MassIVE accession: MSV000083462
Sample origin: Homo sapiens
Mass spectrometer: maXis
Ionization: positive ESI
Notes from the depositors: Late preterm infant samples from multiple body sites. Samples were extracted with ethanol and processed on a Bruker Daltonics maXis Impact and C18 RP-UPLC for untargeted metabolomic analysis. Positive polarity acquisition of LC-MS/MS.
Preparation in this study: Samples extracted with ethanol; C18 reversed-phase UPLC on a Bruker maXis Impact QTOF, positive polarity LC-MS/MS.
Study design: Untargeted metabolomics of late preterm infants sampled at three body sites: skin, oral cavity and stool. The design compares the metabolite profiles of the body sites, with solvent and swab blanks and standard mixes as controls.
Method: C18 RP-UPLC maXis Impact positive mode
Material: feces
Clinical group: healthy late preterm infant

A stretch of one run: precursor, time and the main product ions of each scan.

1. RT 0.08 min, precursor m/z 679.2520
{"ions": [[337.1049, 492], [338.1077, 130], [365.1370, 1000], [366.1395, 211], [367.1432, 24]]}

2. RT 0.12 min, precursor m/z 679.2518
{"ions": [[337.1048, 549], [338.1092, 112], [365.1365, 1000], [366.1408, 222], [367.1428, 35]]}

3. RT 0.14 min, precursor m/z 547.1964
{"ions": [[233.0790, 156], [234.0818, 23], [337.1046, 1000], [338.1087, 216]]}

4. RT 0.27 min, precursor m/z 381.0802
{"ions": [[84.0820, 33], [97.0295, 85], [104.0527, 81], [105.0326, 33], [119.0211, 33], [127.0395, 36], [130.0877, 47], [138.0559, 51], [143.0181, 61], [144.0655, 30], [149.0292, 37], [149.0615, 52], [156.0664, 40], [161.0305, 97], [164.0692, 39], [168.0647, 53], [170.0339, 33], [173.0288, 36], [182.0360, 47], [182.0646, 64], [191.0403, 65], [193.0013, 34], [200.0462, 162], [200.0904, 69], [203.0531, 1000], [204.0585, 65], [212.0745, 81], [216.0877, 78], [219.0184, 38], [219.0469, 39], [237.0290, 34], [248.0947, 111], [263.0606, 38], [279.0377, 39], [299.1072, 80], [347.1324, 83]]}

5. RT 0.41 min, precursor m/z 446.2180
{"ions": [[70.0639, 21], [86.0973, 588], [87.1004, 40], [102.0557, 32], [105.0348, 28], [126.0543, 21], [130.0499, 37], [132.1024, 1000], [133.1053, 57], [138.0545, 40], [147.0774, 25], [148.0622, 25], [149.0605, 135], [150.0623, 33], [157.0618, 27], [168.0684, 21], [175.0724, 34], [183.1076, 27], [185.0539, 20], [187.1068, 24], [201.0887, 28], [230.1157, 49], [231.0973, 33], [233.0786, 181], [234.0784, 32], [245.1145, 225]]}

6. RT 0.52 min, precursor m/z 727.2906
{"ions": [[120.0449, 38], [121.0294, 109], [126.0566, 60], [138.0506, 51], [150.0575, 33], [167.0341, 220], [168.0647, 56], [172.0608, 34], [179.0360, 88], [186.0758, 76], [196.0612, 109], [197.0442, 216], [198.0493, 37], [204.0865, 197], [214.0768, 68], [215.0540, 57], [232.0827, 64], [256.0825, 117], [274.0927, 1000], [275.0955, 143], [276.0988, 34], [282.1104, 42], [290.1703, 36], [292.1023, 304], [293.1069, 38], [300.1200, 149], [318.1296, 152], [366.1393, 55], [371.1912, 69], [389.1982, 53], [399.1885, 162], [417.1999, 97], [470.2299, 40], [495.1775, 83], [506.2482, 215], [507.2424, 49]]}

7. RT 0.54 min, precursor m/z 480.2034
{"ions": [[105.0343, 28], [120.0812, 954], [121.0834, 99], [126.0542, 34], [138.0582, 44], [149.0605, 180], [166.0870, 1000], [167.0316, 29], [167.0907, 92], [218.1482, 39], [337.1066, 29]]}

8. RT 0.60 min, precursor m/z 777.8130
{"ions": [[126.0540, 72], [138.0538, 37], [166.0535, 40], [167.0361, 176], [168.0355, 51], [168.0653, 42], [179.0340, 83], [186.0772, 103], [196.0597, 42], [197.0439, 179], [201.1211, 37], [204.0878, 173], [214.0704, 51], [232.0781, 60], [256.0862, 91], [274.0919, 1000], [275.0996, 155], [292.1032, 160], [293.1067, 57], [300.1191, 106], [318.1280, 55], [366.1421, 39], [371.1954, 50], [389.2085, 53], [399.1924, 148], [400.1811, 42], [417.2006, 98], [452.2104, 39], [470.2295, 83], [488.2355, 129], [589.2803, 55], [607.2972, 269], [608.3047, 70], [657.2374, 42]]}

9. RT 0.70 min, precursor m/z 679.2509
{"ions": [[337.1057, 524], [338.1075, 81], [365.1369, 1000], [366.1400, 193], [367.1411, 46]]}

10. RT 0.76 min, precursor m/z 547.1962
{"ions": [[233.0796, 130], [234.0794, 20], [337.1060, 1000], [338.1089, 171], [339.1119, 22]]}

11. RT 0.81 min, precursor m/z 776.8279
{"ions": [[121.0299, 106], [126.0543, 82], [138.0553, 59], [166.0489, 59], [167.0351, 260], [168.0387, 55], [168.0636, 102], [179.0335, 62], [184.0609, 53], [186.0789, 163], [189.1249, 70], [197.0442, 260], [204.0872, 365], [214.0737, 79], [229.1210, 85], [232.0775, 68], [256.0822, 133], [270.1464, 72], [274.0941, 1000], [275.0956, 178], [288.1573, 88], [290.1771, 55], [292.1057, 387], [293.1049, 59], [366.1411, 77], [399.1896, 242], [400.1939, 53], [417.1994, 89], [488.2762, 74], [498.2580, 156], [499.2648, 77], [516.2662, 196], [517.2678, 75], [605.3115, 433], [606.3156, 121], [657.2388, 63]]}

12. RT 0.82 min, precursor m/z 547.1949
{"ions": [[233.0794, 141], [337.1054, 1000], [338.1095, 208], [339.1082, 30]]}

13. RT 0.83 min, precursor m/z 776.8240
{"ions": [[121.0288, 115], [167.0350, 255], [179.0343, 47], [186.0773, 68], [196.0632, 77], [197.0418, 138], [201.1247, 67], [204.0865, 173], [215.0522, 107], [232.0833, 50], [256.0777, 90], [270.1429, 54], [274.0938, 1000], [275.0955, 159], [292.1023, 369], [366.1443, 73], [381.1749, 61], [399.1895, 144], [417.1952, 81], [418.2038, 94], [495.1925, 60], [498.2505, 112], [516.2640, 140], [517.2697, 55], [605.3110, 307], [606.3202, 74]]}

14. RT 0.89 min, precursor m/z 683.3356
{"ions": [[133.0625, 131], [164.1080, 88], [194.1168, 176], [196.1332, 259], [227.1748, 142], [230.1391, 260], [261.1973, 72], [277.1911, 489], [278.1939, 110], [289.1920, 199], [305.1876, 277], [306.1857, 79], [307.2016, 361], [317.1867, 233], [324.1558, 151], [325.2106, 117], [335.1980, 427], [336.1989, 89], [337.1054, 422], [338.1086, 481], [343.2215, 75], [354.1710, 90], [359.2223, 90], [365.1385, 955], [366.1410, 1000], [367.1420, 206], [392.1928, 91], [437.2396, 909], [438.2440, 225], [449.2386, 310], [450.2369, 89], [467.2498, 966], [468.2552, 315], [485.2631, 70], [487.2660, 70], [503.2679, 123]]}

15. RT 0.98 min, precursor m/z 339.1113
{"ions": [[84.0844, 62], [103.0577, 75], [105.0345, 304], [110.0748, 64], [120.0816, 255], [121.0835, 53], [128.1090, 51], [150.9857, 43], [156.0788, 202], [163.0760, 176], [324.1650, 44], [337.1051, 1000]]}

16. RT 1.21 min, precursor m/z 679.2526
{"ions": [[337.1051, 571], [338.1095, 107], [339.1095, 23], [365.1372, 1000], [366.1404, 217], [367.1472, 31]]}

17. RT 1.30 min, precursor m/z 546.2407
{"ions": [[199.1075, 40], [227.1030, 44], [233.0797, 138], [337.1057, 1000], [338.1108, 159], [339.1074, 26], [344.1834, 82]]}

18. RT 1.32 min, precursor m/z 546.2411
{"ions": [[199.1089, 54], [227.1032, 65], [229.1196, 33], [233.0790, 125], [337.1054, 1000], [338.1083, 162], [344.1829, 112], [345.1864, 20]]}

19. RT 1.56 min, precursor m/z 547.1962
{"ions": [[233.0794, 143], [337.1060, 1000], [338.1098, 189], [339.1118, 30]]}

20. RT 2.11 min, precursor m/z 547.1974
{"ions": [[233.0798, 146], [234.0849, 21], [337.1064, 1000], [338.1094, 197], [339.1134, 33]]}

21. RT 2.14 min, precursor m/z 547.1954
{"ions": [[233.0791, 142], [337.1068, 1000], [338.1104, 172], [339.1123, 26]]}

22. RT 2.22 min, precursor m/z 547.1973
{"ions": [[133.0607, 20], [229.1205, 24], [233.0795, 117], [300.1537, 25], [337.1067, 1000], [338.1096, 223], [339.1134, 27]]}

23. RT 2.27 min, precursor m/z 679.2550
{"ions": [[337.1059, 583], [338.1092, 112], [365.1373, 1000], [366.1406, 218], [367.1461, 23]]}

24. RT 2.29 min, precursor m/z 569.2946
{"ions": [[86.0991, 38], [164.1082, 132], [196.1347, 96], [210.1153, 74], [212.1326, 33], [230.1397, 48], [245.1880, 83], [251.1262, 29], [277.1909, 61], [323.1981, 1000], [324.2014, 179], [325.2124, 30], [353.2068, 102], [354.2137, 34], [371.2183, 107], [389.2306, 101], [533.2740, 45], [551.2796, 26]]}

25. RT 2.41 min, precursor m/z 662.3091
{"ions": [[70.0676, 61], [91.0385, 87], [129.1046, 53], [187.0720, 61], [195.0770, 78], [199.1096, 158], [213.0855, 69], [213.1234, 125], [227.1030, 171], [231.0987, 150], [237.1264, 52], [259.0923, 130], [271.1114, 60], [274.0938, 64], [284.1247, 56], [299.1048, 70], [302.1363, 1000], [303.1363, 173], [337.1059, 128], [359.1271, 45], [385.1953, 46], [403.1900, 62], [412.1953, 64], [500.2418, 164], [539.2576, 45], [554.7681, 56], [560.2520, 58], [578.2891, 118], [580.2899, 74], [581.2805, 92], [590.2821, 71], [608.3013, 141], [609.3019, 55], [644.3052, 77], [653.3034, 76]]}

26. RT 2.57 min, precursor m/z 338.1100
{"ions": [[86.0980, 390], [110.0711, 173], [120.0819, 159], [143.1197, 497], [156.1028, 201], [201.1229, 315], [202.1321, 148], [338.1106, 1000]]}

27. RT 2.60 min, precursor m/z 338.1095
{"ions": [[86.0971, 639], [105.0351, 388], [129.1043, 232], [143.1210, 386], [149.0130, 187], [179.0032, 240], [197.0137, 264], [201.1255, 249], [215.0259, 236], [229.1198, 163], [285.0705, 184], [338.1086, 1000]]}

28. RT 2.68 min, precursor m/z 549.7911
{"ions": [[72.0830, 29], [110.0711, 22], [129.1026, 57], [201.1237, 79], [227.1027, 20], [229.1189, 41], [231.0991, 29], [233.0791, 148], [234.0831, 25], [302.1350, 94], [337.1068, 1000], [338.1103, 237], [339.1129, 29]]}

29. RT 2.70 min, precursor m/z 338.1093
{"ions": [[84.0824, 281], [86.0965, 359], [95.0492, 189], [105.0337, 181], [110.0723, 281], [156.0651, 155], [185.0583, 212], [197.0159, 170], [215.0210, 199], [285.0645, 164], [338.1108, 1000]]}

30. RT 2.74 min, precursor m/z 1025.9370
{"ions": [[126.0572, 54], [138.0568, 50], [167.0351, 154], [168.0729, 40], [186.0760, 148], [196.0622, 51], [197.0452, 58], [204.0885, 249], [205.0906, 38], [214.0714, 50], [232.0831, 37], [256.0842, 92], [274.0941, 1000], [275.0966, 153], [292.1023, 417], [293.1080, 69], [366.1407, 55], [385.1904, 37], [495.1852, 113], [530.2871, 97], [531.2817, 58], [555.2431, 55], [657.2359, 88], [884.4355, 54], [885.4419, 44], [916.4600, 42]]}

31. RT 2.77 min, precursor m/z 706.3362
{"ions": [[86.0994, 51], [116.0708, 79], [167.0377, 52], [213.1262, 443], [214.1283, 74], [217.1180, 71], [263.1045, 47], [274.0939, 60], [309.0927, 60], [327.1010, 69], [341.2234, 46], [345.1118, 55], [365.1380, 1000], [366.1428, 211], [379.1226, 42], [382.1816, 60], [407.0592, 126], [409.0550, 99], [410.1737, 95], [412.1915, 122], [440.1887, 225], [441.1843, 60], [458.1938, 71], [476.2100, 47], [477.2040, 51], [494.2261, 66]]}

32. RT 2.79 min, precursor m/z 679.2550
{"ions": [[126.0564, 27], [167.0354, 26], [274.0951, 26], [337.1065, 520], [338.1089, 122], [365.1377, 1000], [366.1423, 211], [367.1391, 20]]}

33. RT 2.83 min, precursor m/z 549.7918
{"ions": [[86.0995, 34], [129.1031, 33], [148.0615, 25], [213.1241, 21], [233.0797, 132], [337.1063, 1000], [338.1087, 224], [339.1134, 46], [399.1521, 21]]}

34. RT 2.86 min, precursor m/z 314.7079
{"ions": [[70.0674, 38], [72.0824, 32], [84.0824, 52], [105.0347, 403], [106.0380, 24], [129.1033, 160], [149.0609, 1000], [150.0647, 95], [224.1779, 21], [230.1503, 46], [270.1840, 29]]}

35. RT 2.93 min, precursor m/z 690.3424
{"ions": [[70.0668, 27], [86.0985, 25], [116.0724, 52], [213.1243, 1000], [214.1288, 112], [248.0942, 29], [281.0983, 22], [301.1234, 38], [311.1064, 74], [312.1107, 21], [319.1348, 50], [326.2104, 39], [329.1173, 145], [330.1272, 23], [347.1280, 72], [365.1451, 28], [394.1795, 45], [424.1905, 78], [425.1964, 31], [442.2030, 71], [460.2177, 31], [478.2257, 28], [636.3073, 26]]}

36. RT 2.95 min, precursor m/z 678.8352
{"ions": [[84.0818, 27], [86.0976, 86], [102.0550, 28], [129.1032, 113], [130.0522, 22], [148.0627, 91], [199.1102, 36], [201.1252, 42], [227.1045, 35], [231.0992, 73], [242.1882, 43], [259.0942, 69], [261.1481, 102], [337.1066, 584], [338.1109, 78], [365.1378, 1000], [366.1428, 206], [367.1448, 28], [399.1535, 117], [548.7627, 24], [597.2543, 42], [659.2852, 52]]}

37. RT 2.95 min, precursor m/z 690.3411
{"ions": [[70.0672, 24], [116.0702, 27], [213.1256, 1000], [214.1281, 114], [248.0982, 32], [281.0976, 30], [283.1149, 25], [301.1264, 36], [311.1088, 44], [326.2082, 33], [329.1205, 115], [330.1231, 23], [347.1292, 80], [365.1393, 22], [367.1218, 24], [394.1825, 35], [424.1912, 46], [442.2047, 70], [443.2087, 20], [460.2171, 44], [478.2278, 29]]}

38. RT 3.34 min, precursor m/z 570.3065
{"ions": [[70.0662, 30], [86.0977, 41], [116.0718, 62], [136.0767, 29], [146.0641, 38], [171.1008, 20], [196.1344, 42], [213.0884, 22], [213.1253, 1000], [214.1282, 117], [217.1012, 84], [227.0853, 39], [245.0968, 226], [246.1008, 37], [249.1154, 46], [323.1995, 120], [337.1088, 53], [338.1538, 21], [349.1221, 20], [353.2109, 27], [365.1391, 58], [371.2222, 44], [372.2279, 20]]}

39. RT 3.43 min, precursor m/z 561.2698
{"ions": [[88.0405, 94], [130.0655, 79], [132.0822, 140], [133.0620, 683], [144.0816, 122], [159.0930, 1000], [160.0958, 184], [170.0616, 97], [181.0630, 90], [199.0724, 59], [209.0583, 80], [210.0440, 66], [213.1221, 51], [216.0999, 148], [226.0841, 68], [227.0696, 160], [244.0946, 725], [245.0724, 158], [247.0956, 169], [248.1006, 54], [263.0838, 157], [270.1324, 63], [299.0941, 50], [301.0987, 303], [301.1581, 625], [302.1012, 66], [302.1603, 146], [308.1028, 89], [318.1809, 214], [319.1093, 855], [320.1158, 106], [337.1057, 145], [349.2165, 93], [367.2257, 53], [385.1531, 56], [430.1777, 48]]}

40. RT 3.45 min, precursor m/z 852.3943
{"ions": [[116.0724, 24], [213.1251, 1000], [214.1288, 121], [281.0995, 39], [283.1129, 26], [311.1089, 88], [326.2095, 52], [329.1201, 25], [347.1304, 23], [394.1843, 91], [424.1938, 155], [425.1965, 49], [442.2048, 34], [491.1731, 38], [509.1858, 43], [604.2587, 49], [606.2999, 48], [622.2722, 48], [636.3115, 91], [637.3132, 34], [640.2749, 21], [852.3953, 47]]}
